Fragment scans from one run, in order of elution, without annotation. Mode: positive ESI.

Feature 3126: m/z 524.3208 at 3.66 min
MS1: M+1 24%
(88.041, 16) (106.050, 8) (155.019, 9) (173.031, 5) (265.268, 11) (339.306, 100) (352.310, 5) (419.263, 5)

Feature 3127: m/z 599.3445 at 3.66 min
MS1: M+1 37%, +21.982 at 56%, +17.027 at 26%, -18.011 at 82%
(265.268, 5) (339.304, 100)

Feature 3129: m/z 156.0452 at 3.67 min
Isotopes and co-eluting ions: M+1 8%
(83.063, 13) (91.057, 58) (93.050, 5) (102.050, 6) (104.058, 6) (110.074, 30) (117.060, 13) (118.067, 100) (119.079, 90) (139.017, 5)

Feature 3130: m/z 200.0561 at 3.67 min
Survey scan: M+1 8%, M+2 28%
(91.057, 9) (118.069, 55) (119.077, 67) (154.047, 100)

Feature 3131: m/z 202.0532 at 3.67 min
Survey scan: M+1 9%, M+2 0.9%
(91.056, 11) (118.069, 58) (119.077, 64) (154.047, 14) (156.044, 100)

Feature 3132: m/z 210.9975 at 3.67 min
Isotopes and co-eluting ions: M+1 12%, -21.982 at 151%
(56.966, 100) (91.054, 5) (100.992, 60) (118.069, 20) (119.076, 51) (128.988, 14) (156.044, 56)

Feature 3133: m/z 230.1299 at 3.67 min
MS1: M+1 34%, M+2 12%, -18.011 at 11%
(54.987, 6) (56.966, 100) (66.988, 9) (70.066, 6) (71.953, 6) (85.017, 6) (98.977, 64) (100.994, 75) (110.980, 9) (126.044, 6) (128.991, 15) (140.048, 6) (184.100, 6) (212.118, 9)

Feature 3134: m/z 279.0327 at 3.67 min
(57.070, 13) (74.932, 9) (149.027, 100) (201.053, 12)

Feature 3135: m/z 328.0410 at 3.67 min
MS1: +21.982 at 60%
(56.967, 17) (57.071, 11) (70.069, 11) (74.934, 28) (81.995, 11) (98.987, 17) (149.025, 57) (154.940, 11) (190.020, 11) (191.997, 17) (196.957, 11) (198.964, 28) (201.051, 17) (210.013, 11) (214.964, 76) (219.990, 11) (226.958, 17) (238.008, 100)

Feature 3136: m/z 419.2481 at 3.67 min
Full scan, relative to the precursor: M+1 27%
(57.055, 8) (70.068, 100) (71.089, 16) (72.081, 8) (85.104, 16) (118.084, 8) (120.086, 69) (149.034, 24) (175.107, 16) (205.109, 24) (217.148, 75) (245.137, 24) (256.013, 16) (272.170, 16) (302.162, 24) (317.005, 16) (318.006, 16) (322.195, 16)

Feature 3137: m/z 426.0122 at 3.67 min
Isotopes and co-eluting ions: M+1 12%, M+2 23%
(70.074, 20) (81.997, 20) (92.126, 20) (156.046, 20) (175.813, 20) (181.942, 20) (186.134, 20) (195.949, 20) (204.898, 20) (211.972, 20) (212.952, 20) (217.139, 40) (239.961, 60) (335.985, 40) (337.989, 40) (353.984, 100) (365.980, 40) (416.501, 40)

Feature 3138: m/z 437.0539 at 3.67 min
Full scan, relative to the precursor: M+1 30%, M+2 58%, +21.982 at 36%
(74.936, 6) (81.998, 6) (109.871, 6) (172.019, 6) (191.995, 12) (210.009, 12) (219.990, 12) (223.985, 6) (238.002, 100) (256.015, 9) (270.963, 6) (312.033, 6) (317.000, 9) (347.014, 6) (353.989, 6) (396.020, 9) (419.029, 9) (437.052, 26)

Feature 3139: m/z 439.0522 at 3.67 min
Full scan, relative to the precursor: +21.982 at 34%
(72.958, 8) (74.932, 8) (76.929, 16) (81.997, 16) (93.105, 8) (136.871, 8) (154.044, 8) (172.012, 16) (174.028, 8) (191.987, 16) (238.002, 77) (240.000, 100) (256.015, 16) (356.978, 16) (394.014, 16) (398.011, 16) (421.037, 24) (439.049, 52)

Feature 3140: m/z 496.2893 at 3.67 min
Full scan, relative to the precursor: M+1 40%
(57.070, 6) (106.058, 6) (184.083, 6) (311.273, 100) (405.999, 9) (438.037, 6)

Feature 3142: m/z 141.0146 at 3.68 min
(42.039, 29) (43.034, 29) (47.065, 29) (47.940, 29) (49.009, 29) (50.016, 67) (51.029, 29) (53.043, 33) (54.991, 33) (56.967, 67) (58.957, 33) (71.953, 33) (72.054, 33) (77.042, 100) (83.003, 67) (98.980, 67) (99.984, 33) (123.045, 33)

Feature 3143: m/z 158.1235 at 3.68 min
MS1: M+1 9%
(55.022, 5) (56.052, 8) (58.066, 14) (70.069, 5) (71.075, 5) (72.085, 5) (86.097, 8) (98.101, 27) (98.980, 10) (102.057, 100) (112.078, 5) (158.122, 87)

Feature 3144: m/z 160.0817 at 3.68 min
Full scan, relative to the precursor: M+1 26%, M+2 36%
(44.059, 43) (46.917, 43) (58.065, 50) (58.958, 50) (73.936, 50) (80.052, 50) (85.034, 50) (86.014, 50) (91.053, 50) (97.006, 50) (98.065, 50) (98.977, 50) (114.040, 50) (115.062, 100) (117.056, 50) (131.056, 50) (132.083, 50) (158.128, 50)

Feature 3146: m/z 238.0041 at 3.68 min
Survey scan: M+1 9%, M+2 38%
(56.031, 11) (56.965, 11) (59.054, 11) (67.985, 11) (71.037, 11) (74.932, 100) (82.002, 34) (87.044, 11) (90.003, 11) (97.003, 11) (97.994, 11) (98.975, 11) (111.955, 11) (117.980, 11) (120.081, 46) (122.096, 11) (123.051, 11) (126.058, 34)

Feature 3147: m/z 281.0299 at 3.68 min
(41.041, 25) (56.964, 25) (67.985, 50) (74.919, 25) (76.930, 100) (80.879, 25) (82.000, 50) (85.037, 25) (98.976, 25) (136.065, 50) (143.039, 25) (149.027, 50) (150.034, 50) (151.038, 75) (156.018, 25) (193.989, 50) (202.053, 75) (240.007, 50)

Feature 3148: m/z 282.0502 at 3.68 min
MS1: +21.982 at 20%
(76.935, 13) (81.999, 13) (82.999, 38) (83.966, 13) (98.973, 25) (99.085, 13) (100.026, 13) (101.015, 13) (108.040, 13) (111.007, 25) (118.069, 25) (119.051, 13) (122.981, 13) (136.067, 13) (150.972, 100) (154.046, 50) (168.986, 38) (236.041, 38)

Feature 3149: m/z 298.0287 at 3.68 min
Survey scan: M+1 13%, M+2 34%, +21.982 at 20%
(67.982, 11) (72.963, 11) (74.932, 63) (79.983, 11) (82.000, 56) (98.976, 100) (136.067, 74) (144.975, 11) (172.014, 16) (174.025, 11) (184.014, 11) (191.993, 61) (210.007, 16) (214.958, 11) (220.000, 11) (223.987, 16) (238.004, 46) (256.972, 35)

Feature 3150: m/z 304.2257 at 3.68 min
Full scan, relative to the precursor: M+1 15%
(60.083, 7) (85.030, 100) (103.042, 5) (125.099, 7) (144.103, 5) (145.053, 8) (304.222, 8)

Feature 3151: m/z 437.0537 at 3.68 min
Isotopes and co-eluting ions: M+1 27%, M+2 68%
(56.967, 18) (74.937, 12) (83.092, 12) (85.033, 23) (144.100, 12) (172.012, 12) (174.034, 12) (191.993, 23) (210.002, 12) (219.990, 12) (223.979, 12) (238.006, 100) (256.015, 18) (304.215, 18) (316.990, 23) (344.028, 12) (396.000, 18) (419.055, 12)

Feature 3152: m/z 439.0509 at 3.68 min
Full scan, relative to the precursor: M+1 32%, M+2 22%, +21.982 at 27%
(47.003, 10) (56.964, 10) (74.931, 10) (81.988, 10) (172.010, 20) (174.027, 10) (184.073, 10) (192.011, 10) (194.012, 10) (210.011, 20) (238.002, 100) (239.996, 51) (274.987, 20) (394.023, 30) (398.014, 20) (421.028, 20) (437.064, 20) (439.052, 59)

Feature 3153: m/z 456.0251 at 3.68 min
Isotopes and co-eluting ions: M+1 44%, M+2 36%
(136.164, 20) (184.957, 20) (200.050, 20) (202.021, 20) (212.919, 20) (224.107, 20) (238.006, 40) (239.961, 40) (256.979, 60) (280.959, 20) (311.876, 20) (337.997, 40) (361.295, 40) (365.990, 80) (383.992, 40) (395.995, 40) (439.038, 60) (456.025, 100)

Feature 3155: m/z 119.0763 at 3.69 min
(41.042, 20) (42.033, 17) (43.057, 20) (43.928, 17) (44.902, 17) (54.038, 17) (55.003, 17) (57.010, 17) (58.000, 17) (59.052, 40) (62.048, 17) (65.042, 17) (77.040, 40) (91.057, 100) (92.061, 40) (93.057, 20) (104.053, 20) (115.154, 20)

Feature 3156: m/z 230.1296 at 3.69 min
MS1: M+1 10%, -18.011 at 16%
(54.987, 11) (56.967, 77) (71.955, 7) (85.014, 7) (98.979, 100) (100.994, 39) (110.977, 7) (126.036, 11) (128.988, 23) (157.059, 11) (212.118, 7)

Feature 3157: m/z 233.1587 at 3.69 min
(42.942, 7) (43.056, 7) (44.049, 13) (56.965, 13) (68.051, 7) (68.962, 7) (86.097, 100) (95.001, 7) (98.976, 7) (100.998, 7) (113.853, 7) (115.050, 7) (120.066, 7) (126.030, 7) (127.033, 13) (128.994, 7) (142.975, 7) (190.142, 7)

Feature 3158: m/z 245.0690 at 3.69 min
(80.050, 21) (96.048, 5) (97.013, 5) (100.994, 5) (102.971, 10) (108.052, 5) (114.039, 29) (125.078, 7) (140.028, 5) (142.037, 100) (154.940, 10) (170.038, 5)

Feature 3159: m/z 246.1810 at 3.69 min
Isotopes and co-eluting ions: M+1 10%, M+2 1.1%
(85.031, 100)

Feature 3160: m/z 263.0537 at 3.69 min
(85.031, 100)

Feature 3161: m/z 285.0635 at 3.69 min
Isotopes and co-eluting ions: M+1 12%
(57.070, 33) (62.986, 33) (73.039, 33) (90.127, 33) (91.057, 33) (98.962, 33) (111.044, 33) (117.060, 67) (118.069, 33) (136.075, 67) (137.062, 67) (143.017, 33) (152.076, 33) (154.042, 33) (184.944, 100) (253.074, 67) (267.099, 67) (268.102, 100)

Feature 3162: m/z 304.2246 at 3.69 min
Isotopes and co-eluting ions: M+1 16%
(60.081, 5) (85.031, 100) (103.044, 4) (125.099, 6) (145.055, 9) (304.225, 10)

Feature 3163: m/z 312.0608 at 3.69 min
(57.034, 7) (60.087, 7) (63.016, 7) (72.087, 14) (85.033, 36) (98.986, 14) (138.952, 7) (182.067, 7) (186.014, 7) (198.982, 100) (210.999, 14) (211.240, 7) (222.027, 14) (223.222, 7) (227.136, 7) (248.166, 7) (274.784, 7) (304.239, 14)

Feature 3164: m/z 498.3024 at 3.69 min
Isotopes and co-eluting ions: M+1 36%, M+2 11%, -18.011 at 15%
(70.930, 8) (88.041, 32) (106.050, 16) (155.015, 16) (170.845, 8) (173.029, 8) (176.807, 8) (191.927, 8) (198.990, 8) (225.905, 8) (237.995, 8) (238.998, 8) (257.258, 8) (311.271, 16) (313.282, 100) (326.282, 32) (393.259, 24) (457.037, 16)

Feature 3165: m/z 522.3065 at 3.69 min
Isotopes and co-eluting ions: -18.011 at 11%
(88.039, 14) (100.012, 14) (104.109, 14) (106.055, 14) (111.082, 14) (125.023, 14) (149.862, 14) (154.039, 14) (154.996, 14) (161.807, 14) (173.018, 14) (184.071, 14) (200.042, 14) (263.243, 14) (301.930, 14) (313.282, 41) (337.284, 100) (462.035, 27)

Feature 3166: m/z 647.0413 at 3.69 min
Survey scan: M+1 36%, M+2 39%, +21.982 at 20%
(244.107, 33) (278.712, 33) (337.292, 33) (365.018, 33) (387.312, 33) (420.169, 29) (431.024, 33) (460.957, 33) (496.989, 67) (526.998, 33) (535.023, 33) (556.991, 67) (569.026, 33) (586.017, 33) (587.011, 100) (589.338, 33) (634.561, 33) (643.834, 33)

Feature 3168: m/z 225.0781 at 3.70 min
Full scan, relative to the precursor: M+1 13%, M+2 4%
(55.057, 2) (82.070, 4) (83.000, 5) (86.006, 2) (96.081, 2) (100.030, 2) (101.009, 5) (101.955, 2) (105.035, 2) (109.083, 5) (111.007, 5) (124.029, 4) (132.014, 2) (153.051, 31) (154.061, 2) (179.074, 2) (180.076, 4) (225.076, 100)

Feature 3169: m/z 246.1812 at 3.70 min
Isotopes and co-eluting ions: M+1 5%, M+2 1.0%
(85.031, 100)

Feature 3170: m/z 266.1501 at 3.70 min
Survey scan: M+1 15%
(85.031, 100)

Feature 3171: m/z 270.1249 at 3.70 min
(56.970, 4) (59.049, 8) (60.080, 8) (85.031, 100) (88.968, 4) (95.061, 4) (96.079, 4) (97.994, 8) (100.991, 4) (105.039, 4) (115.962, 4) (123.047, 4) (125.137, 4) (137.047, 8) (152.100, 8) (182.982, 8) (207.068, 8) (228.077, 8)

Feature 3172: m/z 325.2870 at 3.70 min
(44.049, 50) (57.034, 100) (59.053, 50) (81.072, 50) (95.085, 50) (96.942, 50) (98.000, 50) (98.979, 50) (100.027, 50) (115.080, 50) (118.043, 50) (120.147, 50) (128.989, 50) (143.128, 50) (156.037, 50) (156.176, 50) (166.929, 50) (192.056, 50)

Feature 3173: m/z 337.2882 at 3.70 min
(45.031, 33) (59.061, 33) (62.055, 33) (74.934, 67) (78.986, 33) (98.078, 33) (109.109, 33) (154.100, 67) (156.974, 33) (164.893, 33) (174.988, 67) (182.084, 100) (182.986, 33) (191.995, 33) (192.783, 33) (210.987, 67) (238.002, 67) (279.097, 100)

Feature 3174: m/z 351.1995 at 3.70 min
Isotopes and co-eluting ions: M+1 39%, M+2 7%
(122.071, 20) (156.055, 8) (212.116, 100) (230.130, 42)

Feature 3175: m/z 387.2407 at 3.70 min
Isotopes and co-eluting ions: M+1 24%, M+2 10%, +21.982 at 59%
(55.053, 16) (72.081, 100) (86.062, 16) (113.043, 16) (122.073, 31) (126.037, 16) (127.057, 16) (129.101, 16) (134.118, 16) (136.060, 16) (157.062, 16) (171.143, 16) (175.113, 46) (185.135, 16) (200.048, 16) (212.116, 62) (230.126, 62) (278.951, 31)

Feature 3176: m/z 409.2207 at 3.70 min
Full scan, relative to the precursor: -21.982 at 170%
(66.969, 50) (72.082, 100) (72.921, 50) (94.997, 50) (129.103, 50) (130.131, 50) (154.042, 50) (186.065, 50) (200.072, 50) (226.965, 50) (231.018, 50) (238.885, 50) (258.077, 50) (278.921, 50) (306.194, 50) (312.977, 50) (315.995, 50) (328.054, 50)

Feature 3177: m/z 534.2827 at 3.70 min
(65.978, 25) (72.085, 50) (74.066, 25) (86.058, 25) (96.034, 25) (171.910, 25) (185.093, 25) (251.110, 50) (256.186, 25) (272.135, 25) (284.174, 50) (285.809, 25) (293.689, 25) (385.232, 50) (429.190, 100) (447.194, 100) (474.990, 50) (504.218, 50)

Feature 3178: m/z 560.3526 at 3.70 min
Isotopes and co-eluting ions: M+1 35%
(49.068, 33) (72.082, 67) (86.099, 67) (96.962, 33) (152.065, 67) (205.169, 33) (219.136, 33) (225.120, 67) (243.144, 100) (245.985, 33) (308.327, 33) (314.216, 33) (318.239, 33) (330.898, 33) (394.888, 67) (455.203, 67) (459.031, 67) (507.945, 67)

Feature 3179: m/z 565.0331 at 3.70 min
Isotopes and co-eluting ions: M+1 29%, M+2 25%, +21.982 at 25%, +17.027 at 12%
(68.014, 17) (89.060, 17) (111.851, 33) (133.087, 17) (270.341, 17) (276.719, 17) (329.037, 17) (342.214, 17) (361.033, 17) (362.281, 17) (384.959, 67) (396.154, 17) (402.975, 17) (444.985, 50) (460.248, 33) (474.999, 100) (497.841, 33) (565.033, 50)

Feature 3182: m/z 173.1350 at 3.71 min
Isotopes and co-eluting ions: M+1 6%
(41.041, 8) (42.036, 46) (43.054, 15) (44.050, 27) (55.020, 8) (59.062, 5) (59.962, 5) (69.074, 33) (71.062, 13) (73.065, 19) (85.079, 8) (86.100, 100) (97.068, 5) (112.925, 8) (127.132, 13) (128.056, 5) (150.081, 10)

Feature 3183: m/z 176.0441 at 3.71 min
(42.034, 21) (44.051, 7) (45.034, 7) (46.075, 7) (57.037, 7) (58.996, 69) (70.066, 7) (71.082, 14) (72.036, 7) (74.930, 7) (84.047, 100) (86.009, 74) (86.994, 21) (89.120, 21) (102.039, 14) (112.023, 60) (127.127, 14) (130.037, 14)

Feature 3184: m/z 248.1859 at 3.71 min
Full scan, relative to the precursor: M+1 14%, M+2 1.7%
(60.081, 9) (85.031, 100) (86.033, 48) (87.035, 51)

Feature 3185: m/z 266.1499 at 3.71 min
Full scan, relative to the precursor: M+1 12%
(60.083, 4) (85.030, 100) (105.036, 6)

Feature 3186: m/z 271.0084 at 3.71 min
(56.967, 28) (60.080, 5) (85.027, 25) (98.977, 10) (100.992, 56) (117.024, 7) (128.991, 100) (134.064, 10) (139.973, 5) (149.075, 7) (150.058, 5) (152.077, 38) (163.091, 5) (175.094, 7) (176.102, 10) (194.108, 5) (198.982, 10) (219.082, 10)

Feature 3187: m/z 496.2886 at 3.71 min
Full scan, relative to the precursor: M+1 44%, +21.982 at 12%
(56.965, 4) (78.049, 4) (78.916, 4) (81.074, 4) (81.909, 4) (88.043, 22) (95.089, 9) (98.990, 4) (100.995, 9) (104.108, 9) (106.053, 13) (115.030, 4) (123.120, 4) (128.991, 13) (155.012, 22) (173.027, 13) (237.233, 9) (311.268, 100)

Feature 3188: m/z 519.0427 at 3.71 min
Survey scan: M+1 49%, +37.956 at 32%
(47.066, 25) (72.987, 25) (84.070, 25) (90.081, 25) (106.045, 25) (159.064, 25) (201.093, 25) (229.849, 25) (232.790, 25) (278.958, 25) (294.890, 25) (299.853, 25) (311.283, 100) (326.958, 25) (338.972, 50) (340.300, 25) (368.981, 100) (459.028, 99)

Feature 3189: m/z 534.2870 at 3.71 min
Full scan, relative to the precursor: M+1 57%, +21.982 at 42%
(49.074, 11) (55.022, 11) (59.048, 11) (72.083, 44) (115.983, 11) (146.074, 11) (157.101, 11) (169.134, 11) (173.134, 11) (177.116, 11) (251.114, 22) (256.175, 33) (284.172, 22) (368.984, 22) (429.179, 100) (447.206, 22) (474.993, 22) (504.230, 22)

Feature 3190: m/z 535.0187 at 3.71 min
(40.956, 8) (43.067, 8) (103.937, 8) (108.125, 8) (151.070, 8) (178.110, 8) (185.087, 8) (186.096, 8) (235.038, 8) (248.859, 8) (251.117, 17) (287.060, 8) (291.053, 17) (354.942, 17) (384.956, 50) (414.971, 34) (444.979, 17) (474.999, 100)

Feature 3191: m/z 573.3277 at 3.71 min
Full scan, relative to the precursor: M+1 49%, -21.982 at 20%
(78.020, 4) (86.863, 4) (135.126, 4) (140.941, 4) (147.917, 4) (150.180, 4) (150.886, 4) (155.008, 4) (159.014, 4) (160.172, 4) (218.795, 4) (245.133, 4) (253.989, 4) (264.778, 4) (313.287, 100) (384.973, 9) (388.308, 9) (475.005, 9)

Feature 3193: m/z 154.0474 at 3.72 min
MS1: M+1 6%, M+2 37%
(65.039, 5) (91.057, 53) (102.052, 5) (104.053, 23) (117.065, 11) (118.067, 74) (119.076, 100) (154.049, 11)

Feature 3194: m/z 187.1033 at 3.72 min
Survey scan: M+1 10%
(42.904, 20) (46.066, 20) (55.056, 20) (56.966, 80) (81.048, 40) (83.064, 20) (85.030, 100) (88.025, 20) (91.056, 40) (92.065, 20) (98.009, 40) (100.995, 40) (104.048, 40) (109.017, 20) (118.066, 60) (119.074, 40) (128.996, 20) (130.846, 20)

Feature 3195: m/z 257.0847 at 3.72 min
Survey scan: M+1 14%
(54.985, 13) (56.968, 7) (60.959, 7) (71.062, 7) (89.063, 7) (92.056, 7) (96.930, 7) (98.980, 100) (112.925, 13) (115.006, 7) (118.080, 7) (120.883, 7) (130.937, 7) (140.921, 7) (154.935, 20) (185.026, 62) (214.962, 13) (257.085, 32)

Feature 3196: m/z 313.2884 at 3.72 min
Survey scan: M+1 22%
(43.054, 25) (57.070, 100) (67.056, 25) (69.072, 25) (71.087, 50) (81.074, 50) (82.054, 25) (83.086, 25) (85.100, 50) (91.057, 50) (95.089, 25) (98.979, 50) (128.111, 25) (129.091, 25) (140.949, 25) (153.060, 25) (199.995, 50) (282.968, 50)

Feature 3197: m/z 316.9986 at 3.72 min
(43.924, 9) (74.060, 9) (81.930, 9) (93.988, 9) (98.979, 9) (112.929, 9) (115.022, 9) (147.084, 47) (154.938, 34) (156.955, 26) (184.949, 100) (198.959, 94) (202.963, 17) (210.967, 17) (226.963, 74) (238.963, 26) (244.986, 17) (256.974, 26)

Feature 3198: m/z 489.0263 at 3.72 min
(55.928, 33) (57.915, 33) (61.941, 33) (112.053, 67) (147.088, 33) (151.124, 33) (154.929, 33) (172.970, 33) (198.964, 67) (226.965, 67) (230.775, 33) (241.040, 33) (246.107, 33) (267.258, 33) (338.992, 100) (356.978, 67) (369.003, 67) (429.007, 100)

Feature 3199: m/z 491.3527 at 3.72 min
(69.060, 7) (85.031, 7) (89.127, 7) (180.044, 7) (187.106, 7) (234.240, 7) (246.179, 100) (259.988, 7) (273.918, 7) (278.939, 7) (314.966, 7) (331.279, 7) (332.260, 7) (340.970, 7) (344.052, 7) (352.415, 7) (355.018, 7) (431.009, 13)

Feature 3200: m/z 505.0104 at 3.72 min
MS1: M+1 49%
(59.894, 12) (86.040, 12) (110.124, 12) (113.937, 12) (159.029, 12) (181.077, 12) (184.008, 12) (187.110, 12) (201.181, 12) (210.904, 12) (228.889, 12) (245.725, 12) (256.112, 24) (354.950, 70) (372.965, 24) (384.962, 47) (444.976, 100) (462.987, 24)

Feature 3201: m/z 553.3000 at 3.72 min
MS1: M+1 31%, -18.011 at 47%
(98.990, 20) (150.806, 10) (153.107, 10) (155.017, 80) (156.999, 10) (157.833, 10) (163.120, 10) (167.915, 10) (197.017, 10) (200.020, 10) (200.158, 10) (201.817, 10) (219.213, 20) (237.230, 39) (288.729, 20) (311.268, 100) (399.296, 20) (405.993, 20)

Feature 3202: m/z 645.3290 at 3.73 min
(173.023, 25) (176.122, 25) (187.085, 25) (194.937, 25) (198.964, 25) (203.803, 25) (205.175, 25) (206.955, 25) (208.837, 25) (223.115, 25) (227.908, 25) (242.191, 25) (246.950, 25) (261.050, 50) (265.123, 25) (311.241, 75) (385.293, 75) (645.333, 100)

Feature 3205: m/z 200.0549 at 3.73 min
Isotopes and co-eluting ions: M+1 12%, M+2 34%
(91.057, 11) (98.977, 28) (118.069, 54) (119.077, 58) (154.047, 100)

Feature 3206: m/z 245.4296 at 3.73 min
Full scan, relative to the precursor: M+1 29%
(60.083, 7) (85.031, 100) (119.077, 4) (154.044, 5)

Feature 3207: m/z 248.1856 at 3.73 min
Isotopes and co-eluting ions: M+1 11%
(57.074, 5) (60.083, 7) (85.031, 100) (86.034, 56) (87.035, 55)

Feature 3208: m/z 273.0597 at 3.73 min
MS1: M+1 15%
(85.031, 75) (86.035, 50) (87.035, 100) (88.117, 25) (105.071, 25) (111.045, 25) (112.078, 25) (114.009, 25) (123.051, 25) (128.983, 25) (129.995, 25) (130.991, 50) (134.066, 50) (152.074, 75) (156.965, 50) (219.082, 50) (248.029, 50) (255.092, 50)

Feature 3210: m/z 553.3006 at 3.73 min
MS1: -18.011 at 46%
(112.053, 93) (123.122, 12) (124.975, 12) (135.119, 12) (139.123, 12) (142.834, 12) (155.015, 62) (188.981, 12) (203.893, 12) (219.207, 25) (221.054, 12) (223.086, 12) (237.230, 50) (244.098, 25) (311.261, 100) (313.193, 25) (317.082, 37) (503.701, 25)

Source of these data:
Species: Homo sapiens
MS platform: ABI Sciex 6600 TripleTOF
Study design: Untargeted metabolomics of MCF-7 breast cancer cells comparing control cells with YEATS4 knockdown cells. The study tests how this histone crotonylation reader affects fatty acid metabolism. Pooled QC samples were also run.
Run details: strain: MCF-7; genotype: wild type; material: breast cancer cells; treatment: Wild-type; sample source: MCF-7 cell
Study: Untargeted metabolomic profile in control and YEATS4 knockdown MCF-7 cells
